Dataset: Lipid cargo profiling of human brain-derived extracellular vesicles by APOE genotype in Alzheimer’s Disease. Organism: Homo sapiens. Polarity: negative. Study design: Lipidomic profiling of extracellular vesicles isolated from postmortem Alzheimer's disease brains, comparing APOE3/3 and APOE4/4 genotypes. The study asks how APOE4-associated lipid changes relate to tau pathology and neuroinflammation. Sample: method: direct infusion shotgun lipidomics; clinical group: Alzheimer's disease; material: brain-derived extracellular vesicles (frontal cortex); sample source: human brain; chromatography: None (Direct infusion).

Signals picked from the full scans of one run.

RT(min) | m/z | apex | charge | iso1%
0.28 | 599.958 | 7.2e4 | - | -
0.28 | 798.554 | 6.6e4 | - | -
0.28 | 570.967 | 5.2e4 | - | -
0.29 | 681.506 | 6.3e4 | - | -
0.29 | 708.950 | 5.7e4 | - | -
0.29 | 674.369 | 5.7e4 | - | -
0.30 | 650.956 | 5.2e4 | - | -
0.31 | 914.642 | 6.8e4 | - | -
0.31 | 834.624 | 4.9e4 | - | -
0.33 | 739.006 | 7.8e4 | - | -
0.33 | 853.849 | 6.1e4 | - | -
0.34 | 782.535 | 6.5e4 | - | -
0.34 | 562.316 | 5.2e4 | - | -
0.35 | 917.544 | 7.7e4 | - | -
0.35 | 836.947 | 6.3e4 | - | -
0.35 | 856.501 | 5.3e4 | - | -
0.36 | 772.515 | 5.1e4 | - | -
0.37 | 658.528 | 5.7e4 | - | -
0.37 | 670.945 | 5.0e4 | - | -
0.37 | 909.430 | 7.1e4 | - | -
0.37 | 776.562 | 6.7e4 | - | -
0.37 | 841.936 | 6.5e4 | - | -
0.37 | 906.929 | 6.2e4 | - | -
0.37 | 670.961 | 5.9e4 | - | -
0.37 | 552.459 | 5.1e4 | - | -
0.39 | 718.445 | 8.9e4 | - | -
0.39 | 733.938 | 6.6e4 | - | -
0.39 | 826.561 | 6.4e4 | - | -
0.39 | 676.445 | 6.4e4 | - | -
0.39 | 567.961 | 6.2e4 | - | -
0.39 | 959.930 | 5.6e4 | - | -
0.39 | 736.991 | 5.6e4 | - | -
0.39 | 644.504 | 5.5e4 | - | -
0.39 | 601.364 | 5.3e4 | - | -
0.39 | 556.306 | 5.3e4 | - | -
0.40 | 757.505 | 6.8e4 | - | -
0.40 | 975.785 | 6.4e4 | - | -
0.40 | 599.958 | 6.1e4 | - | -
0.42 | 641.949 | 7.4e4 | - | -
0.42 | 976.426 | 6.5e4 | - | -
0.42 | 804.520 | 6.0e4 | - | -
0.42 | 604.518 | 6.0e4 | - | -
0.42 | 887.614 | 6.0e4 | - | -
0.43 | 851.435 | 7.2e4 | - | -
0.43 | 968.949 | 5.9e4 | - | -
0.43 | 791.559 | 5.6e4 | - | -
0.44 | 827.563 | 9.0e4 | - | -
0.44 | 818.552 | 6.9e4 | - | -
0.44 | 602.456 | 6.8e4 | - | -
0.44 | 698.289 | 6.3e4 | - | -
0.44 | 641.352 | 6.1e4 | - | -
0.44 | 846.643 | 5.5e4 | - | -
0.44 | 930.538 | 5.3e4 | - | -
0.45 | 670.945 | 6.9e4 | - | -
0.45 | 799.534 | 5.1e4 | - | -
0.46 | 866.595 | 6.9e4 | - | -
0.46 | 782.535 | 6.5e4 | - | -
0.46 | 669.298 | 6.3e4 | - | -
0.46 | 780.519 | 6.1e4 | - | -
0.47 | 837.586 | 6.4e4 | - | -
0.47 | 550.960 | 5.3e4 | - | -
0.48 | 568.454 | 6.6e4 | - | -
0.48 | 606.967 | 6.0e4 | - | -
0.48 | 686.955 | 6.0e4 | - | -
0.48 | 794.953 | 5.9e4 | - | -
0.48 | 606.379 | 5.6e4 | - | -
0.49 | 859.433 | 6.8e4 | - | -
0.49 | 752.852 | 5.2e4 | - | -
0.50 | 619.920 | 6.5e4 | - | -
0.50 | 801.438 | 6.1e4 | - | -
0.50 | 914.507 | 5.8e4 | - | -
0.50 | 570.967 | 5.6e4 | - | -
0.50 | 612.101 | 5.6e4 | - | -
0.50 | 756.939 | 5.3e4 | - | -
0.50 | 751.945 | 5.3e4 | - | -
0.51 | 674.486 | 5.7e4 | - | -
0.51 | 668.381 | 5.0e4 | - | -
0.52 | 786.950 | 5.2e4 | - | -
0.53 | 733.939 | 7.5e4 | - | -
0.53 | 736.991 | 7.2e4 | - | -
0.53 | 864.653 | 6.2e4 | - | -
0.54 | 739.006 | 5.4e4 | - | -
0.55 | 608.287 | 6.7e4 | - | -
0.55 | 791.559 | 6.1e4 | - | -
0.55 | 769.505 | 5.3e4 | - | -
0.55 | 810.442 | 5.2e4 | - | -
0.55 | 881.503 | 5.0e4 | - | -
0.56 | 683.952 | 7.9e4 | - | -
0.56 | 834.625 | 6.6e4 | - | -
0.56 | 586.962 | 6.0e4 | - | -
0.56 | 650.955 | 5.8e4 | - | -
0.56 | 967.928 | 5.6e4 | - | -
0.58 | 815.530 | 5.3e4 | - | -
0.58 | 674.487 | 5.2e4 | - | -
0.59 | 668.448 | 8.0e4 | - | -
0.59 | 708.943 | 7.4e4 | - | -
0.59 | 914.643 | 6.5e4 | - | -
0.59 | 818.552 | 6.0e4 | - | -
0.59 | 754.541 | 5.6e4 | - | -
0.59 | 672.883 | 5.1e4 | - | -
0.59 | 741.506 | 5.0e4 | - | -
0.60 | 826.561 | 7.9e4 | - | -
0.60 | 924.936 | 7.7e4 | - | -
0.60 | 606.891 | 6.8e4 | - | -
0.60 | 836.947 | 6.7e4 | - | -
0.60 | 908.645 | 6.7e4 | - | -
0.60 | 566.954 | 6.7e4 | - | -
0.60 | 739.511 | 6.6e4 | - | -
0.60 | 717.529 | 6.4e4 | - | -
0.60 | 851.435 | 6.0e4 | - | -
0.60 | 930.537 | 5.5e4 | - | -
0.60 | 604.518 | 5.4e4 | - | -
0.60 | 959.426 | 5.1e4 | - | -
0.60 | 610.959 | 5.1e4 | - | -
0.61 | 711.982 | 6.5e4 | - | -
0.61 | 653.303 | 6.3e4 | - | -
0.61 | 562.316 | 5.4e4 | - | -
0.61 | 634.338 | 5.0e4 | - | -
0.62 | 843.437 | 7.6e4 | - | -
0.62 | 792.557 | 7.1e4 | - | -
0.62 | 686.955 | 5.9e4 | - | -
0.62 | 988.933 | 5.9e4 | - | -
0.63 | 641.949 | 6.0e4 | - | -
0.63 | 889.675 | 5.1e4 | - | -
0.64 | 874.940 | 5.4e4 | - | -
0.65 | 841.937 | 7.1e4 | - | -
0.65 | 619.919 | 6.2e4 | - | -
0.66 | 840.575 | 9.8e4 | - | -
0.66 | 741.944 | 9.6e4 | - | -
0.66 | 691.947 | 9.3e4 | - | -
0.66 | 568.958 | 9.0e4 | - | -
0.66 | 983.924 | 7.2e4 | - | -
0.66 | 893.434 | 6.3e4 | - | -
0.66 | 858.552 | 5.9e4 | - | -
0.66 | 820.516 | 5.7e4 | - | -
0.66 | 850.562 | 5.4e4 | - | -
0.67 | 770.956 | 6.9e4 | - | -
0.67 | 834.937 | 6.9e4 | - | -
0.67 | 709.443 | 6.2e4 | - | -
0.68 | 876.433 | 7.2e4 | - | -
0.68 | 550.960 | 6.3e4 | - | -
0.68 | 575.483 | 5.2e4 | - | -
0.68 | 604.518 | 5.1e4 | - | -
0.69 | 887.614 | 7.0e4 | - | -
0.69 | 806.549 | 6.6e4 | - | -
0.69 | 862.638 | 6.4e4 | - | -
0.69 | 910.557 | 6.3e4 | - | -
0.69 | 685.612 | 6.1e4 | - | -
0.69 | 664.350 | 5.9e4 | - | -
0.69 | 751.531 | 5.4e4 | - | -
0.69 | 908.643 | 5.3e4 | - | -
0.69 | 846.642 | 5.3e4 | - | -
0.69 | 926.430 | 5.3e4 | - | -
0.70 | 711.983 | 9.1e4 | - | -
0.70 | 701.443 | 5.8e4 | - | -
0.70 | 676.444 | 5.4e4 | - | -
0.71 | 768.443 | 7.5e4 | - | -
0.71 | 726.442 | 6.8e4 | - | -
0.71 | 631.546 | 6.4e4 | - | -
0.71 | 583.955 | 6.3e4 | - | -
0.71 | 914.507 | 6.0e4 | - | -
0.71 | 631.510 | 5.8e4 | - | -
0.71 | 841.582 | 5.3e4 | - | -
0.71 | 880.948 | 5.1e4 | - | -
0.71 | 567.961 | 5.1e4 | - | -
0.71 | 768.960 | 5.0e4 | - | -
0.72 | 600.947 | 6.8e4 | - | -
0.72 | 836.947 | 6.3e4 | - | -
0.72 | 736.407 | 6.2e4 | - | -
0.72 | 938.937 | 6.1e4 | - | -
0.72 | 868.954 | 6.0e4 | - | -
0.72 | 791.559 | 5.9e4 | - | -
0.73 | 899.514 | 6.0e4 | - | -
0.73 | 952.935 | 5.8e4 | - | -
0.73 | 916.928 | 5.1e4 | - | -
0.74 | 618.450 | 7.6e4 | - | -
0.74 | 718.445 | 7.4e4 | - | -
0.74 | 815.530 | 5.4e4 | - | -
0.74 | 856.500 | 5.1e4 | - | -
0.74 | 851.434 | 5.0e4 | - | -
0.75 | 650.955 | 5.8e4 | - | -
0.76 | 708.949 | 7.4e4 | - | -
0.76 | 691.946 | 6.5e4 | - | -
0.76 | 733.939 | 6.5e4 | - | -
0.76 | 643.557 | 5.1e4 | - | -
0.77 | 881.503 | 6.9e4 | - | -
0.77 | 870.552 | 6.8e4 | - | -
0.77 | 809.533 | 6.0e4 | - | -
0.77 | 883.517 | 6.0e4 | - | -
0.77 | 794.953 | 5.4e4 | - | -
0.77 | 893.540 | 5.3e4 | - | -
0.78 | 714.500 | 5.2e4 | - | -
0.78 | 627.455 | 7.0e4 | - | -
0.79 | 722.515 | 5.1e4 | - | -
0.79 | 902.607 | 5.1e4 | - | -
0.80 | 926.431 | 6.3e4 | - | -
0.80 | 641.949 | 6.1e4 | - | -
0.80 | 589.499 | 5.8e4 | - | -
0.80 | 787.857 | 5.0e4 | - | -
0.80 | 676.444 | 4.9e4 | - | -
0.82 | 801.438 | 5.0e4 | - | -
0.83 | 776.561 | 7.5e4 | - | -
0.84 | 770.955 | 6.7e4 | - | -
0.84 | 809.534 | 5.8e4 | - | -
0.85 | 619.919 | 5.6e4 | - | -
0.85 | 778.540 | 5.4e4 | - | -
0.85 | 625.956 | 5.0e4 | - | -
0.85 | 965.563 | 5.6e4 | - | -
0.85 | 696.375 | 5.6e4 | - | -
0.85 | 896.495 | 5.4e4 | - | -
0.85 | 762.568 | 4.9e4 | - | -
0.86 | 840.576 | 9.1e4 | - | -
0.86 | 914.543 | 6.3e4 | - | -
0.86 | 986.920 | 5.9e4 | - | -
0.86 | 856.500 | 5.6e4 | - | -
0.86 | 831.525 | 5.5e4 | - | -
0.86 | 769.520 | 5.2e4 | - | -
0.86 | 859.432 | 5.1e4 | - | -
0.87 | 910.557 | 5.8e4 | - | -
0.87 | 757.505 | 5.6e4 | - | -
0.87 | 930.537 | 5.4e4 | - | -
0.88 | 659.540 | 5.4e4 | - | -
0.88 | 916.927 | 5.4e4 | - | -
0.88 | 891.936 | 5.2e4 | - | -
0.88 | 888.940 | 5.2e4 | - | -
0.88 | 587.320 | 5.0e4 | - | -
0.89 | 841.937 | 7.0e4 | - | -
0.89 | 668.448 | 6.4e4 | - | -
0.89 | 733.938 | 6.0e4 | - | -
0.89 | 736.407 | 5.2e4 | - | -
0.89 | 818.439 | 5.1e4 | - | -
0.91 | 791.559 | 5.5e4 | - | -
0.92 | 804.520 | 5.2e4 | - | -
0.92 | 709.443 | 7.5e4 | - | -
0.92 | 774.947 | 6.6e4 | - | -
0.94 | 870.930 | 6.1e4 | - | -
0.95 | 810.545 | 7.3e4 | - | -
0.96 | 736.508 | 5.3e4 | - | -
0.97 | 796.563 | 1.8e5 | - | -
0.97 | 904.657 | 9.1e4 | - | -
0.97 | 872.677 | 6.7e4 | - | -
0.97 | 810.567 | 6.6e4 | - | -
0.97 | 728.563 | 6.6e4 | - | -
0.97 | 868.537 | 6.4e4 | - | -
0.97 | 722.515 | 6.3e4 | - | -
0.97 | 744.521 | 6.3e4 | - | -
0.97 | 865.658 | 6.0e4 | - | -
0.97 | 751.530 | 6.0e4 | - | -
0.97 | 875.661 | 5.5e4 | - | -
0.97 | 752.562 | 5.5e4 | - | -
0.97 | 669.299 | 5.3e4 | - | -
0.97 | 910.557 | 5.3e4 | - | -
0.97 | 685.612 | 5.1e4 | - | -
0.98 | 795.598 | 6.9e4 | - | -
0.98 | 854.556 | 5.1e4 | - | -
0.99 | 758.937 | 8.0e4 | - | -
0.99 | 815.530 | 6.7e4 | - | -
0.99 | 896.495 | 6.0e4 | - | -
0.99 | 893.540 | 5.5e4 | - | -
0.99 | 870.552 | 5.4e4 | - | -
0.99 | 783.936 | 6.2e4 | - | -
0.99 | 826.437 | 6.1e4 | - | -
0.99 | 643.556 | 5.6e4 | - | -
0.99 | 752.502 | 5.3e4 | - | -
1.00 | 902.546 | 6.2e4 | - | -
1.01 | 840.576 | 1.3e5 | - | -
1.01 | 620.946 | 7.0e4 | - | -
1.01 | 668.381 | 6.5e4 | - | -
1.01 | 727.476 | 6.0e4 | - | -
1.01 | 568.958 | 5.7e4 | - | -
1.01 | 853.510 | 5.0e4 | - | -
1.02 | 780.571 | 5.3e4 | - | -
1.02 | 780.954 | 5.0e4 | - | -
1.06 | 653.303 | 6.2e4 | - | -
1.06 | 652.385 | 6.0e4 | - | -
1.06 | 594.380 | 5.3e4 | - | -
1.08 | 848.655 | 5.1e4 | - | -
1.09 | 650.945 | 6.2e4 | - | -
1.09 | 902.607 | 5.7e4 | - | -
1.10 | 809.518 | 6.1e4 | - | -
1.10 | 868.954 | 5.6e4 | - | -
1.10 | 900.626 | 5.1e4 | - | -
1.11 | 813.514 | 6.3e4 | - | -
1.11 | 676.385 | 6.0e4 | - | -
1.11 | 579.280 | 5.7e4 | - | -
1.11 | 821.519 | 5.4e4 | - | -
1.12 | 851.529 | 5.1e4 | - | -
1.13 | 863.641 | 5.0e4 | - | -
1.14 | 739.006 | 7.8e4 | - | -
1.14 | 910.942 | 7.1e4 | - | -
1.14 | 807.539 | 5.4e4 | - | -
1.15 | 726.482 | 6.6e4 | - | -
1.15 | 752.502 | 6.3e4 | - | -
1.15 | 762.508 | 5.3e4 | - | -
1.15 | 934.667 | 5.2e4 | - | -
1.16 | 888.569 | 8.4e4 | - | -
1.16 | 828.505 | 7.6e4 | - | -
1.16 | 950.927 | 5.7e4 | - | -
1.18 | 810.544 | 5.8e4 | - | -
1.18 | 742.500 | 5.7e4 | - | -
1.20 | 958.923 | 6.6e4 | - | -
1.20 | 805.545 | 5.7e4 | - | -
1.20 | 693.447 | 5.2e4 | - | -
1.20 | 634.374 | 5.2e4 | - | -
1.21 | 840.572 | 9.1e4 | - | -
1.21 | 627.533 | 6.4e4 | - | -
1.21 | 657.581 | 6.3e4 | - | -
1.21 | 701.533 | 6.0e4 | - | -
1.21 | 714.503 | 6.0e4 | 2 | 61
1.22 | 786.569 | 9.5e4 | - | -
1.22 | 858.550 | 5.7e4 | - | -
1.22 | 769.520 | 5.4e4 | - | -
1.22 | 661.549 | 5.3e4 | - | -
1.22 | 583.289 | 5.1e4 | - | -
1.22 | 902.607 | 4.9e4 | - | -
1.23 | 806.549 | 5.3e4 | - | -
1.24 | 854.556 | 5.8e4 | - | -
1.25 | 769.505 | 6.4e4 | - | -
1.25 | 857.542 | 5.1e4 | - | -
1.29 | 886.511 | 5.4e4 | - | -
1.29 | 752.502 | 5.0e4 | - | -
1.32 | 694.477 | 5.0e4 | - | -
1.33 | 949.568 | 5.8e4 | - | -
1.33 | 780.571 | 5.4e4 | - | -
1.34 | 819.538 | 5.1e4 | - | -
1.36 | 648.354 | 5.3e4 | - | -
1.37 | 784.516 | 8.5e4 | - | -
1.37 | 772.517 | 6.1e4 | - | -
1.37 | 690.947 | 6.0e4 | - | -
1.37 | 652.385 | 5.2e4 | - | -
1.38 | 699.480 | 7.0e4 | - | -
1.38 | 560.331 | 5.2e4 | - | -
1.38 | 888.526 | 5.1e4 | - | -
1.41 | 727.476 | 7.3e4 | - | -
1.41 | 819.521 | 6.1e4 | - | -
1.41 | 681.580 | 5.7e4 | - | -
1.41 | 798.566 | 5.5e4 | - | -
1.41 | 608.358 | 5.5e4 | - | -
1.41 | 808.513 | 5.1e4 | - | -
1.42 | 868.536 | 6.9e4 | - | -
1.42 | 644.961 | 5.6e4 | - | -
1.42 | 594.965 | 5.4e4 | - | -
1.42 | 890.539 | 5.0e4 | - | -
1.44 | 664.385 | 5.8e4 | - | -
1.45 | 965.563 | 6.3e4 | - | -
1.45 | 648.354 | 6.1e4 | - | -
1.45 | 682.396 | 6.0e4 | - | -
1.45 | 678.364 | 5.8e4 | - | -
1.45 | 694.476 | 5.4e4 | - | -
1.46 | 715.005 | 5.0e4 | - | -
1.47 | 826.561 | 8.2e4 | - | -
1.47 | 848.654 | 7.1e4 | - | -
1.47 | 756.520 | 6.0e4 | - | -
1.47 | 851.529 | 6.0e4 | - | -
1.47 | 692.416 | 5.3e4 | - | -
1.47 | 837.552 | 1.5e5 | - | -
1.47 | 552.960 | 5.6e4 | - | -
1.48 | 870.552 | 7.2e4 | - | -
1.48 | 660.556 | 6.6e4 | - | -
1.48 | 659.540 | 6.1e4 | - | -
1.48 | 858.626 | 5.7e4 | - | -
1.48 | 659.521 | 5.6e4 | - | -
1.49 | 714.502 | 7.2e4 | - | -
1.50 | 710.974 | 5.6e4 | - | -
1.50 | 744.955 | 5.6e4 | - | -
1.50 | 947.516 | 5.4e4 | - | -
1.50 | 914.587 | 5.1e4 | - | -
1.51 | 760.552 | 5.8e4 | - | -
1.51 | 910.942 | 5.7e4 | - | -
1.51 | 772.516 | 5.0e4 | - | -
1.52 | 643.557 | 6.0e4 | - | -
1.52 | 827.524 | 5.3e4 | - | -
1.52 | 824.525 | 5.3e4 | - | -
1.52 | 831.525 | 5.0e4 | - | -
1.53 | 762.508 | 6.1e4 | - | -
1.53 | 843.597 | 5.6e4 | - | -
1.53 | 825.310 | 5.2e4 | - | -
1.53 | 752.502 | 6.1e4 | - | -
1.53 | 902.607 | 5.7e4 | - | -
1.53 | 749.534 | 5.5e4 | - | -
1.53 | 637.356 | 5.5e4 | - | -
1.53 | 821.633 | 5.2e4 | - | -
1.54 | 580.273 | 5.5e4 | - | -
1.54 | 943.806 | 5.1e4 | - | -
1.55 | 819.538 | 6.1e4 | - | -
1.58 | 975.786 | 7.5e4 | - | -
1.58 | 604.518 | 7.3e4 | - | -
1.58 | 775.937 | 6.4e4 | - | -
1.58 | 805.504 | 5.9e4 | - | -
1.58 | 700.487 | 5.8e4 | - | -
1.58 | 554.956 | 5.5e4 | - | -
1.58 | 685.611 | 5.4e4 | - | -
1.58 | 807.539 | 5.3e4 | - | -
1.58 | 624.955 | 5.1e4 | - | -
1.59 | 854.556 | 6.1e4 | - | -
1.59 | 581.330 | 5.7e4 | - | -
1.62 | 759.943 | 5.1e4 | - | -
1.63 | 904.952 | 5.0e4 | - | -
1.64 | 710.473 | 5.4e4 | - | -
1.65 | 805.545 | 5.1e4 | - | -
